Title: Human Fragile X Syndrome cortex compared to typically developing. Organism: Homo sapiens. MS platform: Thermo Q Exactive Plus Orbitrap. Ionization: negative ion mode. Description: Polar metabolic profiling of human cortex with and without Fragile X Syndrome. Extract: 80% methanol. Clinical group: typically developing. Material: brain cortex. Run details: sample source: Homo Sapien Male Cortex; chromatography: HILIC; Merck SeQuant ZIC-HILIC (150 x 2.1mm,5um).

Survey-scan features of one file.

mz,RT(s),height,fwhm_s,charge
300.979,604,4.0e5,11,-
179.055,606,2.0e7,17,1
277.033,606,4.0e6,10,-
161.045,606,1.8e6,17,1
203.067,606,9.3e5,11,1
234.913,606,8.8e5,13,-
132.029,606,5.3e5,14,-
87.007,606,5.2e5,16,-
252.924,606,4.9e5,13,-
401.060,606,2.9e6,20,1
319.044,606,7.2e5,13,1
306.077,606,6.0e5,16,1
146.045,607,1.0e6,20,1
317.099,607,5.7e5,16,-
367.105,607,2.6e6,9,1
89.023,608,8.3e6,9,-
135.029,608,2.9e6,24,-
359.120,608,8.5e5,11,-
395.064,608,7.1e5,13,-
366.109,608,6.5e5,10,-
283.030,608,3.5e5,12,-
189.051,610,1.5e6,13,1
128.034,610,1.4e6,29,1
184.985,610,1.4e6,20,-
361.007,610,4.0e5,10,1
303.083,610,2.9e7,24,1
285.073,611,1.9e7,23,1
89.023,613,8.1e6,9,-
112.050,613,1.2e6,10,-
305.088,613,5.6e5,22,1
425.081,617,3.0e6,23,1
112.050,617,1.0e6,16,1
362.051,617,9.5e5,19,1
76.969,617,8.0e5,6,-
443.017,617,5.2e5,27,1
121.028,617,3.3e5,68,-
93.033,618,1.2e6,268,-
116.071,618,5.6e5,10,-
89.023,620,7.3e6,7,-
94.979,621,2.0e6,50,-
607.175,622,6.9e5,18,-
489.077,622,4.8e5,19,-
76.969,623,7.4e5,6,-
106.040,623,5.5e5,6,-
563.114,624,7.5e5,20,1
130.086,626,1.3e6,23,-
116.070,626,5.5e5,6,-
78.958,627,1.4e6,6,-
125.023,627,3.7e5,48,-
205.035,629,2.2e6,32,-
241.012,633,5.3e5,16,1
102.055,633,4.7e5,6,-
289.068,634,1.1e6,16,1
112.050,634,9.3e5,7,-
271.057,634,8.8e5,13,1
260.078,636,5.5e5,15,1
89.023,637,7.0e6,10,-
133.013,637,3.9e5,20,-
259.023,640,7.0e6,19,1
337.000,640,4.9e5,15,1
236.023,647,7.4e5,16,-
89.023,649,6.8e6,10,-
102.055,649,4.8e5,16,-
611.145,649,1.1e6,19,1
130.086,650,1.2e6,12,-
275.089,650,8.7e5,18,1
168.980,650,6.3e5,19,-
116.071,650,5.3e5,28,-
106.040,652,3.6e5,12,-
243.062,653,7.3e5,17,1
102.055,653,4.6e5,18,-
261.073,655,1.3e6,18,-
247.057,658,1.1e6,18,1
89.023,659,6.7e6,10,-
229.046,659,7.8e5,19,-
106.040,659,4.4e5,6,-
96.959,661,2.1e6,6,-
130.086,664,1.2e6,20,-
88.039,664,4.9e5,25,-
442.017,665,5.4e5,19,-
293.045,666,3.4e5,25,1
78.958,668,6.6e5,7,-
89.023,671,6.2e6,9,-
116.070,671,5.0e5,7,-
191.019,672,7.0e6,19,1
111.008,672,9.2e5,19,1
96.959,674,5.0e6,9,-
94.979,674,2.4e6,51,-
138.970,674,1.0e6,18,1
174.937,674,3.5e5,19,-
205.035,678,1.2e6,19,1
78.958,678,5.9e5,6,-
89.023,680,6.0e6,7,-
94.979,681,2.3e6,47,-
102.055,683,4.4e5,25,-
106.040,684,4.1e5,6,-
96.968,690,6.7e5,7,-
89.023,693,6.2e6,16,-
106.040,696,4.0e5,7,-
131.081,697,6.6e5,20,-
102.055,697,3.6e5,6,-
89.023,704,6.2e6,12,-
88.039,709,5.1e5,13,-
112.050,718,1.3e6,120,-
130.086,718,1.2e6,44,-
106.040,718,8.3e5,6,1
116.071,718,5.0e5,54,1
89.023,719,6.4e6,18,-
96.968,719,5.5e5,6,-
78.958,720,4.6e5,13,-
237.007,722,5.2e5,16,1
88.039,722,5.1e5,16,-
94.979,728,2.0e6,7,-
88.039,739,4.4e5,10,-
89.023,747,5.6e6,15,-
96.968,747,4.5e5,9,-
94.979,748,2.3e6,19,-
110.024,751,3.3e5,7,-
130.086,753,1.1e6,65,-
102.055,753,5.5e5,57,-
88.039,753,5.4e5,10,-
96.968,753,4.6e5,28,-
116.070,753,4.6e5,6,-
230.151,753,2.5e6,24,1
342.044,755,5.2e5,19,1
89.023,757,6.6e6,9,-
116.071,757,3.6e5,4,-
320.062,757,6.1e6,15,-
302.052,757,4.6e6,13,1
240.051,757,1.3e6,15,1
145.097,760,4.2e6,23,-
321.066,760,7.5e5,13,-
319.064,761,3.9e5,23,-
89.023,764,5.4e6,4,-
106.040,764,4.1e5,15,-
112.050,766,9.3e5,7,-
102.055,766,4.6e5,7,1
116.071,766,4.0e5,9,-
89.023,767,5.6e6,7,-
94.979,774,2.3e6,26,-
89.023,780,5.3e6,16,-
112.050,780,9.4e5,16,-
116.071,780,4.1e5,15,-
154.946,787,1.2e6,108,-
106.040,787,9.9e5,7,-
102.055,787,5.0e5,32,-
116.071,787,3.9e5,14,-
107.035,787,3.8e5,7,-
109.040,787,3.4e5,7,-
112.050,789,1.1e6,52,-
94.979,790,2.4e6,12,-
76.969,792,8.8e5,242,-
173.104,793,7.6e6,26,1
89.023,793,5.3e6,10,-
131.081,793,2.6e6,22,1
106.040,796,1.2e6,9,-
369.198,796,6.5e5,18,1
195.086,796,4.7e5,29,1
107.035,796,4.6e5,9,-
172.957,798,2.2e6,108,-
178.059,798,3.3e5,28,-
258.157,798,3.3e5,28,-
88.039,799,4.7e5,7,-
89.023,802,4.6e6,6,-
232.925,805,3.7e5,105,-
130.086,811,8.9e5,16,-
116.071,811,3.6e5,13,-
88.039,812,4.5e5,15,-
102.055,812,4.2e5,15,-
89.023,814,4.9e6,9,-
106.040,814,6.4e5,13,1
116.071,818,3.3e5,12,-
88.039,822,3.7e5,10,1
89.023,824,4.6e6,13,-
106.040,830,5.3e5,19,1
130.086,831,8.1e5,9,-
116.071,831,3.4e5,15,-
88.039,832,3.6e5,9,-
94.979,841,2.2e6,26,-
112.050,841,9.2e5,28,-
130.086,841,8.7e5,18,-
166.053,841,3.5e5,7,-
116.070,843,3.4e5,13,-
89.023,847,4.8e6,10,-
106.040,856,5.7e5,10,-
166.053,856,3.3e5,12,-
89.023,860,4.6e6,10,1
88.039,865,3.5e5,7,-
94.979,868,2.0e6,9,-
130.086,868,8.7e5,20,-
112.050,868,8.6e5,44,-
106.040,868,6.3e5,18,-
166.053,870,3.5e5,12,-
88.039,872,3.5e5,6,-
89.023,876,4.1e6,6,-
88.039,876,3.8e5,10,-
94.979,878,2.1e6,26,-
76.969,878,7.5e5,41,-
89.023,879,4.0e6,9,-
166.053,882,3.5e5,18,-
89.023,895,4.3e6,19,-
88.039,898,3.7e5,10,-
106.040,900,5.4e5,9,-
102.055,900,3.7e5,22,-
89.023,901,4.0e6,4,-
89.023,904,3.8e6,4,-
106.040,904,5.5e5,6,-
130.086,906,7.2e5,12,-
89.023,907,4.1e6,7,-
166.053,908,3.4e5,10,-
89.023,913,4.1e6,12,-
112.050,916,8.2e5,44,-
130.086,916,7.5e5,15,-
109.040,916,5.0e5,7,-
88.039,916,3.9e5,15,-
102.055,916,3.8e5,66,1
166.053,916,3.4e5,13,-
83.024,916,3.3e5,4,-
107.035,917,6.9e5,7,1
94.979,925,2.1e6,37,-
88.039,925,3.8e5,15,-
89.023,930,4.2e6,9,-
130.086,935,8.1e5,57,-
76.969,935,7.1e5,47,-
89.023,938,4.0e6,22,-
106.040,947,9.0e5,6,-
132.056,954,3.6e5,15,-
166.053,954,3.5e5,35,-
106.040,955,1.3e6,9,-
107.035,957,5.2e5,20,-
112.050,961,6.6e5,9,-
89.023,963,3.9e6,12,-
94.979,963,1.9e6,20,-
89.023,970,3.9e6,6,-
76.969,971,7.2e5,25,-
107.035,979,8.6e5,9,-
112.050,979,6.7e5,12,-
83.024,979,3.6e5,25,-
122.035,979,3.5e5,19,-
